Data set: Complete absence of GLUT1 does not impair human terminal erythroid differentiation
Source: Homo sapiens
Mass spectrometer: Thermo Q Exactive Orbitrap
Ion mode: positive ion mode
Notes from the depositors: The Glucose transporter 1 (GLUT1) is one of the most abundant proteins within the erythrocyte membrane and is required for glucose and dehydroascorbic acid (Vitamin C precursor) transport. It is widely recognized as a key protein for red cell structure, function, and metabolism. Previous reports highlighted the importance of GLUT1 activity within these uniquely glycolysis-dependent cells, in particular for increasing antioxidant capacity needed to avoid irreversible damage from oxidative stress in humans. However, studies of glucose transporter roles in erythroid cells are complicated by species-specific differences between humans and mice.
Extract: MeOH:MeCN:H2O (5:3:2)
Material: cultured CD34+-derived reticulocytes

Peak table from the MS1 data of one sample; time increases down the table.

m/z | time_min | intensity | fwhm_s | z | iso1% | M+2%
262.2525 | 2.01 | 2.6e5 | 2 | 1 | 18 | -
255.1587 | 2.01 | 2.6e5 | 2 | - | - | -
448.3414 | 2.01 | 2.4e5 | 2 | 1 | 27 | -
184.0732 | 2.01 | 1.8e5 | 15 | - | - | -
381.3105 | 2.01 | 1.5e5 | 2 | 1 | 27 | -
225.0426 | 2.01 | 1.3e5 | 2 | - | - | -
762.5908 | 2.01 | 1.2e5 | 14 | - | - | -
746.6040 | 2.01 | 1.2e5 | 12 | - | - | -
115.1120 | 2.01 | 1.0e5 | 2 | - | - | -
249.1845 | 2.01 | 9.9e4 | 2 | - | - | -
740.5212 | 2.01 | 9.6e4 | 15 | - | - | -
366.2398 | 2.01 | 9.5e4 | 2 | - | - | -
374.3623 | 2.01 | 9.2e4 | 1 | - | - | -
175.1116 | 2.01 | 8.0e4 | 2 | - | - | -
731.6050 | 2.01 | 8.0e4 | 10 | 1 | 48 | -
758.5684 | 2.01 | 7.6e4 | 13 | - | - | -
755.4723 | 2.01 | 5.6e4 | 2 | - | - | -
137.0596 | 2.01 | 5.4e4 | 2 | - | - | -
765.5248 | 2.01 | 5.2e4 | 26 | - | - | -
767.5405 | 2.01 | 4.8e4 | 17 | - | - | -
502.2916 | 2.01 | 4.7e4 | 5 | - | - | -
500.3784 | 2.01 | 4.2e4 | 2 | - | - | -
813.6801 | 2.01 | 4.0e4 | 13 | 1 | 49 | -
790.5338 | 2.01 | 3.7e4 | 16 | - | - | -
209.0288 | 2.01 | 3.4e4 | 2 | - | - | -
397.3234 | 2.01 | 3.1e4 | 7 | - | - | -
669.1790 | 2.01 | 3.0e4 | 4 | - | - | -
329.1488 | 2.01 | 2.9e4 | 2 | - | - | -
813.6180 | 2.01 | 2.9e4 | 12 | - | - | -
705.5892 | 2.01 | 2.6e4 | 9 | - | - | -
703.5737 | 2.01 | 2.5e4 | 12 | - | - | -
773.6228 | 2.01 | 2.5e4 | 11 | - | - | -
310.3097 | 2.01 | 2.2e4 | 2 | - | - | -
746.5675 | 2.01 | 2.0e4 | 11 | - | - | -
717.5890 | 2.01 | 1.9e4 | 11 | - | - | -
673.5271 | 2.01 | 1.9e4 | 7 | - | - | -
809.6510 | 2.01 | 1.9e4 | 7 | - | - | -
754.5706 | 2.01 | 1.8e4 | 16 | - | - | -
757.6204 | 2.01 | 1.6e4 | 8 | - | - | -
787.6580 | 2.01 | 1.4e4 | 5 | - | - | -
